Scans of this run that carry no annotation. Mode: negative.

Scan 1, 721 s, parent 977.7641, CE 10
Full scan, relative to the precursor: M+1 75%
217.1710/18 329.1908/82 352.8493/16 525.5078/11 559.4664/12 569.7138/26 716.5200/64 721.4438/29 754.9719/20 844.6927/16 871.6730/72 892.7568/28 906.7810/27 906.8184/38 977.7555/75 977.7748/100

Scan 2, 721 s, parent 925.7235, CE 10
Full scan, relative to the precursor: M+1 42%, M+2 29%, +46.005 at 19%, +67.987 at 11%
255.2391/16 629.0590/11 722.1204/9 907.5533/13 925.7145/100

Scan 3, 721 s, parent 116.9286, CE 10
82.7722/47 99.9267/100 116.9260/59

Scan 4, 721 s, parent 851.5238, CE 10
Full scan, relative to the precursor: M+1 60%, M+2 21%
275.8835/16 303.2352/18 458.5437/11 480.9500/5 482.3832/6 647.4373/11 833.4869/11 833.5102/22 834.5168/45 835.4977/9 836.0222/9 836.4938/5 837.5271/8 837.7382/5 846.6619/7 851.5206/100

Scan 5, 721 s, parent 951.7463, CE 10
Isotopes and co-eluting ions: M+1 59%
193.1210/29 245.1521/21 282.2541/23 313.1876/10 316.1653/9 712.8207/9 729.0679/14 740.0805/12 948.8724/11 951.7393/100

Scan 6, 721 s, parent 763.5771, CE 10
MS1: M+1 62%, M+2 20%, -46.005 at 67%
260.1419/6 511.0120/6 571.3220/11 584.6466/6 600.6188/28 611.4470/5 613.9595/16 627.5229/14 628.5242/15 628.5591/19 629.5242/10 645.5600/29 660.5804/15 702.5443/10 712.1847/7 717.5477/26 717.5688/100 717.6313/15 718.5776/71 719.5614/21 719.5778/39 720.5829/5 720.6913/8 727.2753/5 739.9639/11 763.5778/15

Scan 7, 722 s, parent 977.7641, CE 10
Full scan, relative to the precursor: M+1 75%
99.0077/14 533.7498/18 562.8828/18 672.7084/8 731.0891/15 758.3324/6 833.5208/10 833.8604/7 977.7678/100

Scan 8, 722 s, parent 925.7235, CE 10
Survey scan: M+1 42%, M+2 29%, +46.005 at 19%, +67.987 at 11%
269.1837/100 330.1846/42 469.8398/27 525.4246/14 658.1013/26 685.7536/14 709.6113/22 725.3348/18 806.6507/12 873.7928/37 925.7335/71

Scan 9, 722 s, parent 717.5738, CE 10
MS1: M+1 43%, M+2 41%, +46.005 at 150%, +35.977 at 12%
226.1052/5 283.0836/13 283.2587/8 305.8982/7 401.3223/12 466.8056/6 547.8348/7 548.1839/7 590.9108/10 594.2230/5 609.5353/12 625.7043/8 627.5133/15 627.5291/50 627.5505/4 628.5210/21 628.5430/10 686.9190/14 688.3804/10 701.5473/9 717.5751/100

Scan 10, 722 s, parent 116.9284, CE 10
50.0562/27 54.9869/10 68.0224/42 73.8824/19 74.8888/17 91.9084/16 95.0484/16 99.9241/63 113.1042/44 116.9281/100

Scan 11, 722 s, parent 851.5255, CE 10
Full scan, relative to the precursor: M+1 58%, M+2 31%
201.0876/17 254.2168/19 316.9704/27 410.0056/18 499.1129/13 633.9693/12 647.0424/8 702.8124/22 738.9426/8 750.9031/10 769.1976/13 833.5118/58 833.5436/21 834.4869/18 834.5234/88 834.9915/11 835.5113/23 836.5341/15 851.5190/100 851.5363/94

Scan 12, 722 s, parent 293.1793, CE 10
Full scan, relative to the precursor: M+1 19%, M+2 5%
90.0268/19 293.1804/100

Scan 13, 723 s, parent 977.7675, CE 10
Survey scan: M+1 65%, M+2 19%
269.2149/9 281.2497/26 520.6635/26 715.5248/18 730.6857/10 790.7571/11 795.4486/29 811.6888/23 825.6535/7 887.2742/14 929.7985/16 951.7231/14 977.7604/100

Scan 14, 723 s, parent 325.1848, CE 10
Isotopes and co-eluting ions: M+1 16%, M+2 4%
127.0424/6 168.8215/24 183.0139/67 281.0634/4 325.1878/100

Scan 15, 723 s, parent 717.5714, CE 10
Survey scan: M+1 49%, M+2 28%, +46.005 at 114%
292.1279/12 483.5184/26 520.7455/5 627.5182/26 628.5347/18 629.5209/10 641.5921/24 674.5784/6 698.3169/6 717.5691/100

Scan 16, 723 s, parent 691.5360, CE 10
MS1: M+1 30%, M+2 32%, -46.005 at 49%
192.0756/11 281.2524/16 317.7802/7 402.8218/19 414.0542/8 522.1089/25 540.4007/11 627.5190/31 627.5458/9 645.0394/16 645.5218/53 645.5402/100 646.3860/11 646.5411/41 647.5291/21 647.5485/22 648.5279/32 677.4125/11 691.5417/90

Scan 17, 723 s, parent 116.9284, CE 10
100.9330/90 116.9255/100

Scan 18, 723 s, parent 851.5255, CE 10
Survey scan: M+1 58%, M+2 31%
451.2191/24 570.5698/8 640.5511/23 665.7939/29 682.0016/14 726.8617/16 748.8678/24 766.7826/17 790.1793/12 804.6144/10 805.6101/11 807.6061/17 833.5066/39 833.5186/100 833.6473/21 834.5214/68 834.5557/16 835.5093/10 835.5646/9 835.6034/24 836.5023/27 851.5169/59

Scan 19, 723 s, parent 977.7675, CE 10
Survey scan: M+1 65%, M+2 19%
259.0616/12 260.0631/13 305.1772/22 495.2815/18 609.3615/8 666.4929/10 698.4891/10 934.6907/10 953.7516/25 977.7569/42 977.7733/100

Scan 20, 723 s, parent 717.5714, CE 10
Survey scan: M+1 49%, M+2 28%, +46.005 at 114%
334.8529/20 396.9251/6 409.2535/11 449.0254/8 567.8445/9 627.5177/24 627.5280/9 627.5458/9 628.5347/9 629.5243/6 674.5616/6 687.1323/5 717.5763/100

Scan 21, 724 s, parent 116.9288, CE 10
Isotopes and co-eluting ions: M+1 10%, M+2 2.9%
50.0444/6 53.0209/17 67.9654/11 99.9256/35 106.1162/6 116.9286/100

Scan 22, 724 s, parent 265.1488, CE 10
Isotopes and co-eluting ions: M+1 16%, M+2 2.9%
186.0640/8 213.2500/7 224.0637/9 265.1483/100

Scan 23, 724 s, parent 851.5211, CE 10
199.1699/29 376.8922/60 461.5331/25 502.9322/18 520.0147/21 584.7549/31 601.3931/11 708.3402/25 720.4343/18 764.8167/25 791.8525/26 807.1140/34 833.5122/100 833.5682/11 834.4909/14 834.5165/28 851.5137/58 851.5334/47

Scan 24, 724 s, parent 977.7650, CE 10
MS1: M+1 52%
59.0139/72 245.1156/33 275.2010/54 281.2497/18 349.2732/30 777.5602/38 810.6890/30 930.6719/44 977.7609/100

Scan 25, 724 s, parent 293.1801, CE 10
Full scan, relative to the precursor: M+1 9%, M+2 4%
228.0211/7 238.8353/19 293.1802/100

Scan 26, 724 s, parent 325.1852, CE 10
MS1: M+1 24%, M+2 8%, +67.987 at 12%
183.0130/83 184.8495/8 188.9496/18 216.2730/31 279.2316/19 291.1643/25 325.1883/100

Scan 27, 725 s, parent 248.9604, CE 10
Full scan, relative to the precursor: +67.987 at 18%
112.9843/97 112.9908/100 113.8517/44 119.9537/61

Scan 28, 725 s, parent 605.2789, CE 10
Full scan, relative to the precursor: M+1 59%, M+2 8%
140.9156/68 279.0909/45 300.8077/27 301.9051/32 325.8424/58 362.9873/18 445.2065/40 504.2103/18 504.2180/59 505.2461/45 518.2369/32 519.2341/100 519.2460/98 520.2392/23 587.5433/35 605.2769/60

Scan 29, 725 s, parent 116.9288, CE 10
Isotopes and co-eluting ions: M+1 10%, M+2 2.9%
99.9253/39 116.9277/100

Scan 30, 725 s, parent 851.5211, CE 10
206.8974/11 618.7871/7 665.1730/14 711.0686/8 743.1461/25 833.5019/46 833.5155/100 833.7875/26 834.5068/25 834.5482/20 835.5096/38 835.5377/8 837.5111/21 851.5291/58

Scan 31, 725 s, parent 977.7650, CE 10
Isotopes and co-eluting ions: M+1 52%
255.2356/20 327.2173/37 355.2920/27 452.3882/11 573.2061/18 721.8313/42 810.7965/39 956.1262/44 977.7689/100

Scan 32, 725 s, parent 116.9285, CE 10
59.0588/47 68.0416/14 74.9191/25 77.0172/20 99.9256/18 111.9007/20 116.9280/59 116.9321/100

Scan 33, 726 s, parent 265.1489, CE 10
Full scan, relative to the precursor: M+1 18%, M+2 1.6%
96.9588/17 96.9623/33 265.1507/100

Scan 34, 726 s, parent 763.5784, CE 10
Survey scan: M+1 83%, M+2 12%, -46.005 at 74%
172.1066/8 269.2135/11 441.7398/14 454.1576/4 499.3786/10 627.5260/3 627.5526/10 628.5255/18 629.5208/12 677.7045/10 693.6871/3 715.1169/5 716.5631/4 717.5714/100 717.6089/8 717.7087/10 718.5698/30 718.5822/25 719.5616/4 719.5989/5 719.6921/3 720.6221/11 720.6758/8 732.6750/6 763.5779/51

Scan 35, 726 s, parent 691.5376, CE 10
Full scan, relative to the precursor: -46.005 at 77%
266.2902/18 366.7736/14 499.1422/12 543.0162/22 627.5154/20 628.5319/25 645.5341/83 645.5579/31 646.5345/100 646.6041/11 647.5204/17 647.5406/34 691.5345/87

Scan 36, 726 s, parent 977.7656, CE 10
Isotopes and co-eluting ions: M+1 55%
100.9376/21 161.0427/31 563.3937/19 593.4718/23 607.0942/30 795.3472/11 867.3629/25 961.6220/33 965.6580/12 977.7693/100

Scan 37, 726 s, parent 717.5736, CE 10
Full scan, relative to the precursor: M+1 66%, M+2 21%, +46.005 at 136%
197.8589/12 270.9445/15 500.1292/10 505.1392/6 522.4954/9 627.5184/28 627.5352/21 637.9908/6 675.3612/7 703.5590/8 717.5677/100

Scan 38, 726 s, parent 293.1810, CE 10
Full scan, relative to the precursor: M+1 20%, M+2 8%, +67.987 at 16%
151.0374/15 183.0083/7 251.1000/7 293.1812/100

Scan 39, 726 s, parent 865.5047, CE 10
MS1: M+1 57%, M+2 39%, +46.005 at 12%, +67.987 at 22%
164.0779/14 227.0319/14 282.2569/7 283.2387/48 327.2538/18 412.2003/9 444.9075/16 529.7727/13 610.3221/7 634.7318/6 820.5914/7 865.5027/100

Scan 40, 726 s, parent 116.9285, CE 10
100.9246/100 116.9270/60

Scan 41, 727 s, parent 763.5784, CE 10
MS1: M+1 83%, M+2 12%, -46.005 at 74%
249.1863/43 250.1936/31 279.2370/28 527.4013/10 528.4052/19 595.8386/15 626.7812/9 627.4716/46 627.5087/40 627.5260/51 628.0934/19 628.5298/57 628.5733/27 629.5433/12 663.3518/28 701.5607/16 717.5092/17 717.5695/61 717.5912/11 717.9429/15 718.5696/40 718.5829/54 719.5486/20 719.5740/100 720.5868/19 720.6102/35 720.6983/54 763.5813/31

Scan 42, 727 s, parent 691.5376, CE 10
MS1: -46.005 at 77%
162.1667/18 321.9995/55 356.1746/30 511.0954/23 629.5262/31 638.7420/43 645.5373/43 645.5601/63 646.5330/45 647.5542/55 677.4067/31 691.5334/40 691.5427/100

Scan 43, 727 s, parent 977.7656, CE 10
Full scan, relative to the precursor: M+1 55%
281.2462/100 303.2385/39 511.4609/46 673.9122/71 698.6967/37 708.8281/78 720.7162/51 793.5521/71 975.7538/46

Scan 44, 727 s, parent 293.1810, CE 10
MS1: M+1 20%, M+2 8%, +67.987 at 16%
96.9607/35 119.0487/27 198.0371/12 216.0256/16 232.0958/14 254.0474/12 293.1795/100

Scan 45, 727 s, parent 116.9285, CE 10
90.0081/5 95.8681/8 99.9274/8 104.9230/9 112.0736/17 116.9295/100

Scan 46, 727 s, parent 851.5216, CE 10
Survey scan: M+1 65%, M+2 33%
402.8703/10 495.2957/11 769.1190/26 790.5589/6 827.1634/8 833.5043/100 834.5093/54 835.5028/48 835.5214/9 851.5168/30 851.5313/53

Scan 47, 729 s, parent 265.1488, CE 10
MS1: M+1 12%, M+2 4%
96.9584/33 106.0195/86 106.0408/47 131.0449/37 140.0328/74 146.0518/72 169.0513/49 172.0489/42 173.0835/51 183.0643/58 188.0594/33 195.0620/100 227.1072/61 237.1210/44 241.0894/54

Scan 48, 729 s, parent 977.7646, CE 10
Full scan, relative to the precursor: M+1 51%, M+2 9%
269.8523/7 281.2486/7 467.8062/7 634.6718/13 697.5295/10 841.6049/7 870.9202/8 872.5494/4 891.8503/5 933.7289/16 977.7720/100

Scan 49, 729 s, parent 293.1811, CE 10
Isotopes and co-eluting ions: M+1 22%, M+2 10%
78.9993/59 79.9224/22 95.0261/29 107.0360/56 114.9317/36 131.0348/48 135.0399/63 144.0421/42 160.0856/59 170.0564/62 185.0840/39 187.0630/43 224.0898/58 229.1481/33 236.1117/48 249.1876/60 293.1779/92 293.1855/100

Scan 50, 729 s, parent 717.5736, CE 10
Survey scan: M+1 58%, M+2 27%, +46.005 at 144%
215.0632/29 253.2220/29 254.0669/31 255.2346/17 268.2376/23 273.1366/36 336.1252/23 377.4100/13 383.1870/16 392.0644/21 396.1775/22 426.1932/16 506.2284/14 520.2286/10 557.2411/15 627.5218/100 628.5258/60 628.5397/20 629.5310/10 655.5660/20 673.5651/21 675.3628/17 675.3807/28 690.4124/32 703.5335/52 717.5680/29

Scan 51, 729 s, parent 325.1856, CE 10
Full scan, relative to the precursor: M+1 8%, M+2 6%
119.0528/10 183.0108/20 183.0189/24 209.1156/10 213.7991/5 280.1249/9 284.1294/25 325.1816/100

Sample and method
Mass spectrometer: Waters SYNAPT G2-S
